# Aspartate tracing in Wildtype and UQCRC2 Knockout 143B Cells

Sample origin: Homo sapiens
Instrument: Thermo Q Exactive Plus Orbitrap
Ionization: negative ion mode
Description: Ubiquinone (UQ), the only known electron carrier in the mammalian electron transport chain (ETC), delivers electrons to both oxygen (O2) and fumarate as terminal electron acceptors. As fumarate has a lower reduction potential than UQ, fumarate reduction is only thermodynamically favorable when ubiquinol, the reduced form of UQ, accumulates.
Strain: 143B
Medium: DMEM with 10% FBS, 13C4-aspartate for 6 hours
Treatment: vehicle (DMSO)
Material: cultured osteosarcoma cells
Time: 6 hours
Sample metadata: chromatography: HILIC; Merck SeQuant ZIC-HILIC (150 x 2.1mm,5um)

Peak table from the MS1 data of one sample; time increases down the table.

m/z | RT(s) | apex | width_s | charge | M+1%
409.236 | 111 | 5.0e4 | 33 | - | -
808.602 | 113 | 5.9e4 | 38 | - | -
132.866 | 113 | 4.2e4 | 13 | - | -
287.222 | 113 | 4.1e4 | 14 | - | -
128.070 | 113 | 3.3e4 | 16 | - | -
229.180 | 113 | 3.1e4 | 9 | - | -
187.107 | 113 | 2.8e4 | 10 | - | -
257.060 | 113 | 2.6e4 | 13 | - | -
117.033 | 114 | 8.5e4 | 12 | - | -
335.087 | 114 | 7.5e4 | 9 | 1 | 21
171.059 | 114 | 5.0e4 | 9 | - | -
164.070 | 114 | 3.1e4 | 7 | - | -
365.139 | 114 | 6.1e4 | 16 | - | -
667.190 | 114 | 3.3e4 | 9 | 1 | 42
73.028 | 116 | 1.6e5 | 299 | - | -
273.134 | 116 | 5.2e4 | 12 | 1 | 14
177.091 | 116 | 4.8e4 | 20 | - | -
149.008 | 116 | 4.7e4 | 51 | - | -
134.046 | 116 | 3.0e4 | 20 | - | -
91.039 | 116 | 2.8e4 | 16 | - | -
157.186 | 116 | 2.6e4 | 17 | - | -
144.073 | 116 | 2.5e4 | 7 | - | -
255.102 | 116 | 2.5e4 | 19 | - | -
74.006 | 117 | 7.0e4 | 10 | - | -
186.157 | 117 | 3.7e4 | 9 | - | -
223.133 | 117 | 3.3e4 | 32 | - | -
97.064 | 117 | 3.1e4 | 7 | - | -
396.087 | 117 | 2.9e4 | 9 | - | -
158.060 | 117 | 2.9e4 | 9 | - | -
191.107 | 117 | 2.8e4 | 10 | - | -
139.039 | 117 | 2.6e4 | 7 | - | -
568.335 | 117 | 2.4e4 | 16 | - | -
144.110 | 118 | 1.8e5 | 109 | - | -
107.035 | 118 | 1.8e5 | 7 | - | -
165.018 | 118 | 3.6e4 | 19 | - | -
105.935 | 118 | 3.2e4 | 7 | - | -
84.989 | 118 | 3.0e4 | 17 | - | -
179.070 | 118 | 2.7e4 | 7 | - | -
162.892 | 118 | 2.5e4 | 10 | - | -
157.115 | 120 | 9.0e4 | 22 | - | -
225.149 | 120 | 5.1e4 | 32 | - | -
343.131 | 120 | 3.7e4 | 12 | 1 | 36
99.080 | 120 | 3.2e4 | 16 | - | -
358.187 | 120 | 2.9e4 | 10 | - | -
96.976 | 120 | 2.5e4 | 7 | - | -
126.091 | 120 | 2.5e4 | 6 | - | -
894.586 | 120 | 2.4e4 | 6 | - | -
391.285 | 120 | 1.2e5 | 13 | - | -
307.112 | 120 | 3.7e4 | 10 | - | -
873.670 | 121 | 1.0e5 | 42 | - | -
163.075 | 121 | 5.2e4 | 17 | - | -
116.034 | 121 | 3.0e4 | 35 | - | -
208.097 | 121 | 3.0e4 | 10 | - | -
120.044 | 121 | 3.0e4 | 7 | - | -
157.057 | 121 | 2.6e4 | 36 | - | -
193.086 | 121 | 2.5e4 | 6 | - | -
170.118 | 123 | 4.7e4 | 392 | - | -
144.065 | 123 | 3.5e4 | 17 | - | -
850.609 | 123 | 3.3e4 | 6 | - | -
834.623 | 123 | 3.1e4 | 23 | - | -
764.523 | 123 | 3.0e4 | 12 | - | -
221.104 | 123 | 2.4e4 | 7 | - | -
187.006 | 124 | 5.4e4 | 9 | - | -
215.128 | 124 | 4.0e4 | 174 | - | -
392.288 | 124 | 3.6e4 | 16 | - | -
179.070 | 124 | 3.4e4 | 10 | - | -
139.112 | 124 | 3.0e4 | 41 | - | -
178.086 | 124 | 2.8e4 | 9 | - | -
105.054 | 124 | 2.3e4 | 6 | - | -
248.114 | 124 | 2.3e4 | 4 | - | -
158.128 | 126 | 3.9e4 | 13 | - | -
246.039 | 126 | 3.9e4 | 5 | - | -
130.050 | 126 | 3.8e4 | 45 | - | -
153.054 | 126 | 3.6e4 | 125 | - | -
184.097 | 126 | 3.5e4 | 23 | - | -
109.028 | 126 | 3.4e4 | 19 | - | -
144.073 | 126 | 3.1e4 | 84 | - | -
186.084 | 126 | 2.6e4 | 7 | - | -
149.096 | 126 | 2.5e4 | 9 | - | -
120.055 | 127 | 9.2e4 | 4 | - | -
130.040 | 127 | 8.7e4 | 6 | - | -
91.029 | 127 | 8.7e4 | 6 | - | -
134.035 | 127 | 8.7e4 | 6 | - | -
105.044 | 127 | 5.2e4 | 4 | - | -
150.066 | 127 | 4.6e4 | 6 | - | -
228.160 | 127 | 3.9e4 | 7 | - | -
81.044 | 127 | 3.1e4 | 6 | - | -
78.958 | 129 | 6.5e4 | 23 | - | -
108.020 | 129 | 5.5e4 | 9 | - | -
114.935 | 129 | 5.0e4 | 7 | - | -
149.060 | 129 | 4.2e4 | 57 | - | -
431.228 | 129 | 3.7e4 | 9 | 1 | 28
301.121 | 129 | 3.7e4 | 13 | - | -
229.107 | 129 | 3.6e4 | 7 | - | -
514.324 | 129 | 3.4e4 | 12 | 1 | 37
390.170 | 129 | 3.4e4 | 10 | 1 | 19
180.991 | 129 | 3.0e4 | 15 | - | -
255.114 | 129 | 6.3e4 | 7 | 1 | 20
291.145 | 129 | 3.4e4 | 9 | 1 | 14
436.172 | 129 | 2.6e4 | 9 | - | -
238.127 | 130 | 9.4e4 | 55 | - | -
185.027 | 130 | 5.0e4 | 6 | - | -
875.680 | 130 | 3.6e4 | 13 | - | -
157.131 | 130 | 2.8e4 | 6 | - | -
300.181 | 130 | 7.9e4 | 6 | 1 | 13
215.092 | 132 | 6.4e4 | 7 | - | -
227.092 | 132 | 3.5e4 | 10 | - | -
201.076 | 132 | 3.4e4 | 35 | - | -
401.240 | 132 | 3.1e4 | 6 | - | -
241.107 | 132 | 2.9e4 | 9 | - | -
243.123 | 132 | 2.9e4 | 16 | - | -
315.181 | 132 | 2.5e4 | 6 | - | -
229.144 | 132 | 2.4e4 | 35 | - | -
223.108 | 132 | 2.4e4 | 6 | - | -
385.209 | 132 | 3.7e4 | 6 | - | -
417.213 | 132 | 3.1e4 | 6 | - | -
289.119 | 132 | 2.4e4 | 4 | - | -
261.134 | 133 | 5.3e4 | 6 | - | -
125.899 | 133 | 5.1e4 | 13 | - | -
400.197 | 133 | 3.2e4 | 6 | - | -
314.172 | 133 | 3.1e4 | 4 | - | -
260.114 | 133 | 2.9e4 | 4 | - | -
229.940 | 133 | 2.3e4 | 10 | - | -
240.870 | 134 | 4.9e4 | 27 | - | -
187.107 | 134 | 2.8e4 | 17 | - | -
157.115 | 136 | 9.2e4 | 28 | - | -
121.051 | 136 | 7.4e4 | 6 | - | -
92.024 | 136 | 6.9e4 | 6 | - | -
136.050 | 136 | 6.2e4 | 4 | - | -
96.968 | 136 | 5.4e4 | 47 | - | -
82.040 | 136 | 4.6e4 | 6 | - | -
124.050 | 136 | 4.3e4 | 6 | - | -
152.034 | 136 | 3.7e4 | 32 | - | -
99.924 | 136 | 3.7e4 | 74 | - | -
162.892 | 136 | 3.4e4 | 34 | - | -
214.189 | 136 | 3.1e4 | 22 | - | -
275.104 | 136 | 3.1e4 | 17 | - | -
208.097 | 136 | 2.8e4 | 9 | - | -
74.992 | 136 | 2.7e4 | 6 | - | -
129.037 | 136 | 2.6e4 | 9 | - | -
207.138 | 136 | 2.4e4 | 7 | - | -
186.084 | 136 | 2.3e4 | 6 | - | -
132.055 | 137 | 1.5e5 | 20 | - | -
130.040 | 137 | 5.4e4 | 9 | - | -
114.935 | 137 | 4.3e4 | 7 | - | -
226.108 | 137 | 4.0e4 | 15 | - | -
187.060 | 137 | 3.0e4 | 25 | - | -
149.096 | 137 | 2.7e4 | 6 | - | -
126.030 | 137 | 2.5e4 | 10 | - | -
139.039 | 137 | 2.5e4 | 20 | - | -
170.100 | 137 | 2.3e4 | 9 | - | -
108.020 | 139 | 4.7e4 | 7 | - | -
143.914 | 139 | 4.5e4 | 44 | - | -
90.932 | 139 | 4.0e4 | 31 | - | -
120.044 | 139 | 3.5e4 | 55 | - | -
91.039 | 139 | 3.1e4 | 10 | - | -
842.554 | 139 | 2.3e4 | 7 | - | -
141.054 | 140 | 5.4e4 | 179 | - | -
184.097 | 140 | 4.0e4 | 119 | - | -
152.070 | 140 | 3.6e4 | 57 | - | -
93.030 | 140 | 3.4e4 | 6 | - | -
238.870 | 140 | 3.3e4 | 22 | - | -
165.018 | 140 | 3.3e4 | 34 | - | -
195.102 | 140 | 2.9e4 | 39 | - | -
156.138 | 140 | 2.8e4 | 25 | - | -
234.872 | 140 | 2.6e4 | 19 | - | -
95.049 | 140 | 2.3e4 | 9 | - | -
128.070 | 142 | 3.3e4 | 15 | - | -
84.950 | 142 | 2.5e4 | 6 | - | -
219.983 | 142 | 2.4e4 | 10 | - | -
196.010 | 143 | 1.2e5 | 15 | - | -
150.001 | 143 | 7.6e4 | 20 | - | -
114.935 | 143 | 5.2e4 | 6 | - | -
237.871 | 143 | 3.4e4 | 13 | - | -
165.091 | 143 | 2.8e4 | 54 | - | -
131.089 | 143 | 2.4e4 | 10 | - | -
157.116 | 145 | 7.5e4 | 12 | - | -
118.040 | 145 | 4.6e4 | 18 | - | -
178.086 | 145 | 2.5e4 | 9 | - | -
92.024 | 146 | 5.2e4 | 13 | - | -
130.040 | 146 | 5.1e4 | 9 | - | -
180.032 | 146 | 4.7e4 | 18 | - | -
105.044 | 146 | 4.6e4 | 10 | - | -
163.075 | 146 | 3.2e4 | 25 | - | -
105.033 | 146 | 3.0e4 | 26 | - | -
172.097 | 146 | 3.0e4 | 50 | - | -
108.020 | 148 | 4.3e4 | 10 | - | -
129.037 | 148 | 3.5e4 | 16 | - | -
144.065 | 148 | 3.2e4 | 16 | - | -
97.064 | 148 | 3.1e4 | 25 | - | -
241.119 | 149 | 7.0e4 | 39 | - | -
167.836 | 149 | 2.8e4 | 12 | - | -
215.055 | 149 | 2.8e4 | 10 | - | -
169.833 | 149 | 2.7e4 | 23 | - | -
128.070 | 149 | 2.6e4 | 10 | - | -
197.081 | 149 | 2.6e4 | 42 | - | -
157.186 | 149 | 2.4e4 | 29 | - | -
130.991 | 149 | 2.3e4 | 9 | - | -
148.050 | 150 | 5.6e4 | 6 | - | -
163.061 | 150 | 5.1e4 | 132 | - | -
178.902 | 150 | 2.3e4 | 23 | - | -
157.116 | 152 | 8.8e4 | 9 | - | -
114.935 | 152 | 5.9e4 | 10 | - | -
82.040 | 152 | 3.2e4 | 9 | - | -
113.034 | 152 | 3.1e4 | 25 | - | -
179.070 | 152 | 3.0e4 | 47 | - | -
125.899 | 153 | 4.4e4 | 12 | - | -
108.020 | 153 | 4.3e4 | 7 | - | -
95.979 | 153 | 4.2e4 | 58 | - | -
198.953 | 153 | 2.7e4 | 10 | - | -
91.039 | 153 | 2.3e4 | 19 | - | -
157.116 | 155 | 9.7e4 | 7 | - | -
116.933 | 155 | 3.4e4 | 18 | - | -
96.976 | 155 | 3.2e4 | 39 | - | -
142.094 | 155 | 2.8e4 | 20 | - | -
121.065 | 155 | 2.4e4 | 7 | - | -
150.091 | 155 | 2.3e4 | 13 | - | -
105.988 | 156 | 8.3e4 | 12 | - | -
115.002 | 156 | 3.1e4 | 26 | - | -
191.107 | 156 | 3.0e4 | 54 | - | -
207.138 | 156 | 2.9e4 | 20 | - | -
208.097 | 156 | 2.7e4 | 22 | - | -
84.950 | 156 | 2.3e4 | 12 | - | -
165.978 | 158 | 4.3e4 | 16 | - | -
181.991 | 158 | 3.6e4 | 19 | - | -
141.018 | 158 | 3.4e4 | 7 | - | -
157.058 | 158 | 2.6e4 | 42 | - | -
113.096 | 158 | 2.5e4 | 33 | - | -
181.122 | 158 | 2.4e4 | 16 | - | -
187.106 | 158 | 2.3e4 | 6 | - | -
105.018 | 159 | 3.5e4 | 83 | - | -
201.076 | 159 | 3.1e4 | 23 | - | -
125.898 | 161 | 4.1e4 | 6 | - | -
139.039 | 161 | 2.7e4 | 16 | - | -
157.116 | 162 | 7.6e4 | 15 | - | -
187.060 | 162 | 3.0e4 | 13 | - | -
111.080 | 162 | 2.4e4 | 9 | - | -
127.075 | 164 | 1.2e5 | 7 | - | -
672.614 | 164 | 4.2e4 | 99 | - | -
157.102 | 164 | 3.5e4 | 7 | - | -
186.084 | 164 | 2.8e4 | 18 | - | -
129.037 | 164 | 2.6e4 | 15 | - | -
112.998 | 164 | 2.6e4 | 17 | - | -
109.064 | 164 | 2.5e4 | 15 | - | -
149.096 | 164 | 2.4e4 | 26 | - | -
157.143 | 164 | 2.3e4 | 7 | - | -
157.129 | 165 | 9.6e4 | 195 | - | -
214.189 | 165 | 2.9e4 | 13 | - | -
169.049 | 165 | 2.4e4 | 9 | - | -
134.046 | 167 | 1.6e5 | 26 | - | -
164.115 | 167 | 4.6e4 | 189 | - | -
126.091 | 167 | 3.7e4 | 31 | - | -
125.899 | 167 | 3.4e4 | 7 | - | -
93.036 | 167 | 2.9e4 | 12 | - | -
166.086 | 167 | 2.5e4 | 6 | - | -
167.053 | 167 | 2.4e4 | 9 | - | -
874.672 | 167 | 2.3e4 | 7 | - | -
114.935 | 168 | 4.9e4 | 7 | - | -
105.054 | 168 | 2.3e4 | 6 | - | -
181.086 | 169 | 4.7e4 | 183 | - | -
126.055 | 169 | 4.1e4 | 70 | - | -
152.107 | 169 | 2.4e4 | 20 | - | -
144.110 | 171 | 1.6e5 | 49 | - | -
156.110 | 171 | 3.1e4 | 54 | - | -
74.992 | 171 | 3.0e4 | 10 | - | -
139.112 | 171 | 2.9e4 | 16 | - | -
82.040 | 171 | 2.5e4 | 7 | - | -
157.115 | 172 | 9.1e4 | 15 | - | -
220.064 | 172 | 6.1e4 | 20 | - | -
119.034 | 172 | 3.8e4 | 124 | - | -
157.131 | 172 | 3.6e4 | 26 | - | -
134.864 | 172 | 3.1e4 | 36 | - | -
108.020 | 174 | 5.2e4 | 15 | - | -
158.128 | 174 | 3.6e4 | 7 | - | -
125.899 | 175 | 3.2e4 | 7 | - | -
180.015 | 175 | 2.3e4 | 6 | - | -
126.091 | 177 | 4.1e4 | 31 | - | -
111.080 | 177 | 3.0e4 | 15 | - | -
118.040 | 177 | 2.7e4 | 6 | - | -
128.070 | 177 | 2.7e4 | 13 | - | -
98.948 | 178 | 5.1e4 | 23 | - | -
97.064 | 178 | 3.7e4 | 25 | - | -
165.018 | 178 | 3.3e4 | 22 | - | -
141.018 | 178 | 3.0e4 | 17 | - | -
873.670 | 178 | 2.7e4 | 9 | - | -
170.089 | 178 | 2.5e4 | 13 | - | -
84.989 | 178 | 2.3e4 | 10 | - | -
188.092 | 180 | 9.9e4 | 33 | - | -
158.081 | 180 | 5.9e4 | 93 | - | -
132.048 | 180 | 5.5e4 | 23 | - | -
208.097 | 180 | 2.7e4 | 32 | - | -
163.039 | 180 | 2.7e4 | 6 | - | -
195.102 | 180 | 2.6e4 | 10 | - | -
792.540 | 180 | 2.4e4 | 6 | - | -
163.075 | 180 | 2.4e4 | 17 | - | -
243.899 | 180 | 2.4e4 | 10 | - | -
178.902 | 180 | 2.3e4 | 9 | - | -
146.023 | 181 | 1.6e5 | 402 | - | -
142.050 | 181 | 9.3e4 | 45 | - | -
125.034 | 181 | 4.7e4 | 22 | - | -
133.086 | 181 | 3.9e4 | 33 | - | -
148.042 | 181 | 3.6e4 | 29 | - | -
142.094 | 181 | 3.4e4 | 83 | - | -
201.149 | 181 | 2.8e4 | 7 | - | -
152.034 | 181 | 2.4e4 | 9 | - | -
159.029 | 181 | 2.4e4 | 35 | - | -
157.187 | 181 | 2.3e4 | 22 | - | -
79.956 | 181 | 2.3e4 | 13 | - | -
149.008 | 181 | 2.3e4 | 25 | - | -
130.040 | 183 | 5.4e4 | 9 | - | -
82.040 | 183 | 3.8e4 | 12 | - | -
178.050 | 183 | 3.6e4 | 29 | - | -
81.044 | 183 | 3.4e4 | 16 | - | -
187.107 | 183 | 2.8e4 | 20 | - | -
207.138 | 183 | 2.6e4 | 13 | - | -
157.116 | 185 | 8.9e4 | 13 | - | -
139.006 | 185 | 5.5e4 | 93 | - | -
198.113 | 185 | 2.5e4 | 10 | - | -
114.935 | 187 | 4.6e4 | 7 | - | -
165.091 | 187 | 3.0e4 | 9 | - | -
102.063 | 187 | 2.4e4 | 42 | - | -
108.020 | 188 | 5.1e4 | 9 | - | -
162.892 | 188 | 2.7e4 | 15 | - | -
172.097 | 188 | 2.4e4 | 6 | - | -
94.992 | 188 | 2.3e4 | 12 | - | -
118.040 | 190 | 6.8e4 | 13 | - | -
121.051 | 190 | 5.3e4 | 7 | - | -
150.066 | 190 | 3.5e4 | 7 | - | -
197.081 | 190 | 2.9e4 | 10 | - | -
121.065 | 190 | 2.6e4 | 9 | - | -
105.054 | 190 | 2.3e4 | 12 | - | -
130.094 | 191 | 1.8e5 | 142 | - | -
180.991 | 191 | 2.9e4 | 93 | - | -
157.116 | 193 | 8.2e4 | 17 | - | -
141.018 | 193 | 3.3e4 | 15 | - | -
111.080 | 193 | 3.2e4 | 47 | - | -
195.102 | 193 | 2.8e4 | 19 | - | -
165.077 | 193 | 2.6e4 | 16 | - | -
97.064 | 193 | 2.5e4 | 10 | - | -
116.933 | 194 | 2.8e4 | 9 | - | -
84.989 | 194 | 2.5e4 | 13 | - | -
167.053 | 194 | 2.3e4 | 12 | - | -
114.935 | 196 | 5.3e4 | 7 | - | -
148.050 | 196 | 4.6e4 | 15 | - | -
91.039 | 196 | 2.9e4 | 29 | - | -
124.050 | 196 | 2.8e4 | 7 | - | -
173.045 | 196 | 2.5e4 | 15 | - | -
139.039 | 196 | 2.4e4 | 20 | - | -
128.070 | 196 | 2.4e4 | 12 | - | -
121.051 | 197 | 5.7e4 | 4 | - | -
158.128 | 197 | 3.5e4 | 13 | - | -
164.107 | 197 | 3.4e4 | 114 | - | -
156.110 | 197 | 3.0e4 | 26 | - | -
186.077 | 197 | 2.8e4 | 6 | - | -
99.019 | 197 | 2.7e4 | 35 | - | -
201.149 | 197 | 2.6e4 | 42 | - | -
115.002 | 197 | 2.6e4 | 35 | - | -
112.998 | 197 | 2.5e4 | 6 | - | -
169.833 | 197 | 2.5e4 | 10 | - | -
157.116 | 199 | 8.2e4 | 20 | - | -
108.020 | 199 | 5.1e4 | 9 | - | -
165.091 | 199 | 2.9e4 | 20 | - | -
157.058 | 199 | 2.6e4 | 31 | - | -
130.058 | 199 | 2.3e4 | 33 | - | -
156.138 | 200 | 2.8e4 | 45 | - | -
375.030 | 200 | 2.4e4 | 16 | - | -
176.038 | 201 | 1.6e5 | 26 | - | -
125.899 | 201 | 4.6e4 | 15 | - | -
181.122 | 201 | 2.6e4 | 17 | - | -
227.103 | 201 | 2.6e4 | 32 | - | -
187.107 | 201 | 2.4e4 | 7 | - | -
248.973 | 201 | 2.3e4 | 9 | - | -
95.024 | 203 | 3.7e4 | 47 | - | -
136.050 | 203 | 2.8e4 | 12 | - | -
252.087 | 204 | 5.3e4 | 27 | 1 | 10
108.020 | 204 | 4.6e4 | 10 | - | -
154.946 | 204 | 3.6e4 | 67 | - | -
454.111 | 204 | 3.3e4 | 48 | - | -
163.075 | 204 | 2.7e4 | 25 | - | -
170.089 | 204 | 2.6e4 | 17 | - | -
187.060 | 204 | 2.6e4 | 42 | - | -
172.097 | 204 | 2.4e4 | 10 | - | -
139.112 | 206 | 2.9e4 | 39 | - | -
165.018 | 207 | 3.7e4 | 39 | - | -
91.039 | 207 | 2.4e4 | 22 | - | -
154.050 | 207 | 2.4e4 | 7 | - | -
114.935 | 209 | 4.5e4 | 13 | - | -
149.096 | 209 | 2.4e4 | 19 | - | -
125.899 | 210 | 4.7e4 | 7 | - | -
152.034 | 210 | 2.5e4 | 20 | - | -
118.040 | 210 | 2.5e4 | 6 | - | -
93.044 | 210 | 2.3e4 | 7 | - | -
157.116 | 212 | 9.0e4 | 22 | - | -
144.110 | 213 | 1.6e5 | 38 | - | -
194.905 | 213 | 9.2e4 | 115 | - | -
108.020 | 213 | 4.7e4 | 6 | - | -
130.991 | 213 | 2.6e4 | 10 | - | -
134.864 | 213 | 2.5e4 | 12 | - | -
139.075 | 215 | 1.4e5 | 22 | - | -
207.138 | 215 | 2.9e4 | 31 | - | -
